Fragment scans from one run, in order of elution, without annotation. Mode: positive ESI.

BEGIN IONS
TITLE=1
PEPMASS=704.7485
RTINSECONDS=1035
232.1048 17
350.1779 100
351.1536 19
352.1607 4
368.1993 12
369.1266 3
477.2771 30
478.2277 4
577.2808 95
578.2485 21
579.2123 4
END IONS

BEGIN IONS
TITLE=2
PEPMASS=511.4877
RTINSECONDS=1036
177.0105 17
283.0819 54
303.1050 30
311.2093 11
324.2957 16
325.2127 15
327.2341 32
328.1279 13
341.7311 12
343.0688 100
344.1356 21
361.1421 13
371.1110 57
373.0228 10
377.2564 15
379.1959 13
397.2687 11
405.2015 10
425.0792 12
442.0073 12
449.2419 22
465.5018 20
466.4616 13
467.1414 72
476.4600 12
493.1464 37
495.2752 45
508.3973 11
END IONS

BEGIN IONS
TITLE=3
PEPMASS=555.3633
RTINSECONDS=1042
234.9618 10
282.1625 9
298.2860 100
299.2431 23
300.1979 24
313.1016 15
371.2328 25
373.0001 6
385.2041 20
385.7301 9
386.2489 9
387.0737 13
449.2029 9
467.1959 9
468.1227 7
470.6629 7
509.1172 11
511.1801 42
512.0947 7
512.2704 8
518.1855 8
521.2808 7
536.3574 11
536.6800 13
537.4023 22
538.4631 12
551.3658 8
553.4902 18
END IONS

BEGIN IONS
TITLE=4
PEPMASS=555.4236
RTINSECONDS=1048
178.0220 15
221.0043 11
223.1492 7
298.2853 100
299.2656 24
300.2256 20
313.1225 9
327.1693 11
347.1013 14
371.1776 23
373.0460 11
385.1277 8
385.7557 10
386.9944 13
388.9710 13
393.0848 8
423.2441 9
465.3275 10
467.2066 25
468.2191 7
469.1347 7
470.0393 10
496.3832 7
511.2552 66
536.5139 24
537.3320 11
538.2749 9
539.1954 9
END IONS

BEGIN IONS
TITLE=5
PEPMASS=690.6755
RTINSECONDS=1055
218.1160 5
232.0728 20
236.0562 3
250.0802 4
336.1246 49
337.1378 13
350.1498 90
351.1918 26
352.2500 4
364.2101 3
368.1865 6
463.2241 40
464.3126 5
477.2525 15
563.2639 100
564.2718 27
565.2140 3
571.3087 3
577.2531 65
578.2401 7
646.2205 3
688.3102 10
END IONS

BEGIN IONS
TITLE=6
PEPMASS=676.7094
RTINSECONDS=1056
218.0670 11
232.0693 14
236.0755 3
336.1288 73
337.1230 14
350.1549 35
351.1368 14
354.1557 7
449.1823 13
450.2697 4
463.2249 29
464.2201 4
477.1183 3
549.2599 59
550.2629 13
551.2357 5
563.2834 100
564.2787 23
565.2322 4
632.3137 3
641.0545 13
642.0532 4
END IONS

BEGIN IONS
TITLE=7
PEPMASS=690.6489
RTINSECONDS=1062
218.1036 9
232.0993 15
233.1021 4
336.1533 47
337.1325 11
350.1773 100
351.1422 22
352.1869 3
354.2650 5
368.1872 7
463.2523 28
464.2061 6
477.2751 14
563.2800 86
564.2874 30
565.3259 3
577.2441 48
578.2841 13
646.3974 4
687.1940 3
688.2672 16
END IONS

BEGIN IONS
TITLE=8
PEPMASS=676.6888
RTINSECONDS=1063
218.0691 19
232.1030 14
292.0788 3
322.1151 3
336.1697 97
337.1470 18
350.1694 70
351.1473 11
352.1106 5
354.1799 12
368.1595 10
449.1888 19
450.1873 4
463.2318 42
464.2558 6
467.2622 4
477.2405 3
481.2575 3
549.2175 50
550.2328 13
563.2670 100
564.2678 30
565.2675 9
641.0486 10
660.4113 3
668.3263 4
END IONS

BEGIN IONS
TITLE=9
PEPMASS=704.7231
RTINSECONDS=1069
232.1075 15
233.0607 3
250.2253 4
350.1770 100
351.1368 19
368.1461 7
477.2550 30
478.1903 4
577.2660 93
578.2191 22
579.1801 3
END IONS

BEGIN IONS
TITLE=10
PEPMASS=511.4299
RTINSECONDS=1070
252.9595 34
261.9902 35
266.3032 38
283.1607 100
327.0638 52
339.2368 39
343.1299 48
346.6780 52
371.1741 49
378.2736 48
419.0843 46
423.1970 35
444.3661 61
466.2163 40
467.1961 67
468.1513 50
469.3647 68
487.4840 35
488.6800 62
491.7469 60
493.2775 73
493.8522 42
494.4607 37
495.4184 39
498.2135 45
500.7036 47
502.7094 34
509.9000 40
END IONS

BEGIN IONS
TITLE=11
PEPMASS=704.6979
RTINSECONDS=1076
232.1353 20
250.0792 5
350.1755 97
351.1454 18
352.1412 4
368.1326 12
477.2442 25
478.2730 5
577.2734 100
578.2819 20
END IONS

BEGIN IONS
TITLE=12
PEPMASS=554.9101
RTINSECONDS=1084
282.2385 6
298.3153 100
299.2859 15
300.2725 11
465.2723 3
493.2694 6
497.0710 4
511.1736 8
530.1564 3
530.6147 4
532.6593 5
536.3883 8
541.7156 3
544.5612 4
END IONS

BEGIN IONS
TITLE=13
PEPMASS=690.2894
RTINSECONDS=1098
232.0662 11
250.0013 3
336.1244 24
337.1210 4
350.1556 50
351.1464 8
368.1389 7
463.2413 21
464.1991 4
477.1984 9
491.1982 4
549.5023 6
550.3918 3
563.2657 42
564.2482 9
577.3019 29
578.3431 4
682.4075 6
688.3265 100
END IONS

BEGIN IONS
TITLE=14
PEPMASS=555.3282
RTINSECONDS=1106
298.2475 100
299.2527 20
300.2844 24
347.0801 15
389.2397 11
455.2711 17
456.1415 19
457.9598 17
460.0577 23
467.2761 30
469.1781 21
475.7413 12
493.2126 22
493.6644 11
494.2191 11
509.7911 12
511.2010 56
512.1906 21
513.0500 16
521.6411 16
525.1427 14
525.5015 22
532.3328 11
534.9841 24
536.1660 18
537.4355 24
538.9568 27
546.0056 39
END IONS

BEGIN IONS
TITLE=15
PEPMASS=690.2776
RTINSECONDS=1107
232.1360 10
336.1428 25
337.1114 7
350.1526 40
351.1213 7
352.1819 3
368.1801 6
463.2336 10
464.1931 3
477.2535 6
549.4953 9
563.2725 33
564.3046 10
577.2465 21
578.2919 6
688.3084 100
END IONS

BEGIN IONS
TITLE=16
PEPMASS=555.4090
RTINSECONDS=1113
298.2882 100
345.9452 22
361.8674 61
389.3035 25
395.2409 64
405.0148 28
408.7411 25
449.1693 41
455.2710 23
456.1713 23
467.2973 36
471.2093 32
492.9616 32
510.2642 29
511.2172 82
512.2739 27
514.4594 34
521.3151 26
534.7104 24
535.0538 29
537.1525 91
540.4299 29
541.2108 30
543.0535 58
546.3173 31
546.6526 25
551.3347 23
553.6904 29
END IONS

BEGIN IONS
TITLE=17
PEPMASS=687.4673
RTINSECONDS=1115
210.1373 16
211.1588 6
449.2233 10
493.2616 6
555.1901 13
581.2598 8
586.2266 6
592.1155 6
594.5219 6
599.2267 14
602.2556 12
639.6294 6
641.3555 6
643.2550 27
644.2965 10
655.0234 6
660.2092 7
662.8378 8
668.0049 21
668.3306 100
669.3289 61
669.9316 8
676.8971 9
678.7155 16
680.0093 9
682.3463 19
683.3021 19
685.2458 11
END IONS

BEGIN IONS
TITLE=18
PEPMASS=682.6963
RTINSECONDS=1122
210.1179 56
211.1697 5
228.0904 20
328.1071 3
455.2561 11
555.2756 23
556.2975 7
654.3646 3
665.2849 100
666.2864 26
END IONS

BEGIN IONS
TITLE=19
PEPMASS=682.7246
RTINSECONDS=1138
200.0869 4
210.1327 54
211.1399 5
228.1254 16
229.1270 5
328.2125 3
455.2322 11
555.2960 20
556.3030 7
621.2599 4
654.3784 3
665.2675 100
666.3079 23
END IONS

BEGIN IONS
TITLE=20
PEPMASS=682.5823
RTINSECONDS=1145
200.1312 6
210.1192 100
211.1406 9
228.1230 45
229.1051 5
328.1367 7
455.2069 22
555.2972 39
556.2681 13
654.3941 6
665.2128 6
END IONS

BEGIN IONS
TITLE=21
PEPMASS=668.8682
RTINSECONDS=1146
196.0968 26
200.0932 13
201.0208 3
210.0939 100
211.1417 13
214.0852 13
228.0866 32
229.1824 4
314.1038 4
328.2430 4
441.2445 20
442.2477 4
455.2721 11
459.1836 8
541.2669 31
542.2218 12
555.2621 11
556.2797 5
640.3662 17
END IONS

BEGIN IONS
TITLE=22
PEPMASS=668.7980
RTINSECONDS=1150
186.0426 4
196.0977 16
200.1028 4
200.9864 4
210.1316 100
211.1189 14
214.0781 13
228.1499 29
229.0913 4
413.2265 3
441.2007 15
455.3235 6
459.0165 4
541.2679 29
542.2109 10
555.2729 15
640.0659 8
640.4191 9
END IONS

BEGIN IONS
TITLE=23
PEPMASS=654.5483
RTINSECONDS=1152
196.1551 100
197.1644 5
200.1492 5
210.1379 77
211.1071 22
214.0813 63
215.0831 7
228.1030 17
314.1789 14
381.0234 11
398.9440 5
427.2151 11
428.2744 5
441.1583 14
442.4467 6
446.1783 6
527.3298 26
528.2585 11
541.2247 45
542.2003 11
543.1470 5
553.7725 5
554.3491 8
615.3359 6
615.7745 6
626.3637 36
627.2587 8
651.1470 5
END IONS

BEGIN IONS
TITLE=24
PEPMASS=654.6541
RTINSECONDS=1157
186.0919 14
196.0800 94
197.1500 18
210.1602 100
211.0827 17
214.0514 56
215.1563 8
228.1404 66
282.0764 19
314.2267 17
413.1195 8
414.1486 8
427.0218 14
441.2984 39
442.2910 6
460.1200 12
527.2046 35
528.2201 16
541.2429 37
542.2412 7
592.2409 8
593.1780 7
596.3174 8
609.4630 7
626.3508 29
634.4288 18
634.9600 19
637.9694 9
END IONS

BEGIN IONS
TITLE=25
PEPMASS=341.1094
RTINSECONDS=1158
110.9918 41
123.1154 36
135.0007 47
138.1468 39
145.0844 33
195.8032 43
227.0844 47
246.0726 73
247.3001 62
249.3034 25
265.1246 57
266.2446 44
281.0653 60
283.2496 100
290.1469 32
294.7830 55
295.7104 32
296.0553 66
303.0844 25
311.8658 28
312.7330 45
319.0390 41
321.1155 53
321.8978 36
322.2175 29
322.3870 56
323.0859 27
324.0419 39
END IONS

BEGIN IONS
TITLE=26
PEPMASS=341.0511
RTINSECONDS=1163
109.0216 12
121.1062 30
132.9905 21
159.1386 45
193.1468 22
215.0531 23
217.2409 19
230.0531 14
266.2721 23
269.1465 15
270.7093 22
272.2092 22
280.8656 46
287.8655 39
293.8746 54
294.6780 13
296.0461 34
301.0898 20
312.7719 46
317.2413 26
317.6727 25
319.0220 18
319.7748 13
321.2718 30
323.1483 25
324.0600 20
325.7722 26
333.2719 100
END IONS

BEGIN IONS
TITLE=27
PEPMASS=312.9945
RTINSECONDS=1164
107.0509 70
109.0523 38
121.1326 72
123.0078 67
124.0217 34
133.0216 67
185.1156 36
198.9905 61
211.1781 60
219.1707 69
227.0584 54
236.2038 61
237.0486 60
239.0246 51
248.9594 48
249.9032 96
251.9913 37
267.0856 100
284.0857 36
285.0357 50
285.9376 33
289.7685 86
293.1603 77
END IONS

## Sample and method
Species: Fungi
MS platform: amaZon X
Study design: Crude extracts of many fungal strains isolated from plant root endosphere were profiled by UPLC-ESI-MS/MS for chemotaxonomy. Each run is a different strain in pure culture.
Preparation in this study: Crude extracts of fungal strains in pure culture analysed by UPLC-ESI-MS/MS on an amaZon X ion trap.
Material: crude extract of pure fungal culture
Method: UPLC-ESI-MS/MS, amaZon X
Setting: root endosphere isolate
Project: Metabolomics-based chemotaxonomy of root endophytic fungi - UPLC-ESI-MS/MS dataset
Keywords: Endophytes, Fungi
MassIVE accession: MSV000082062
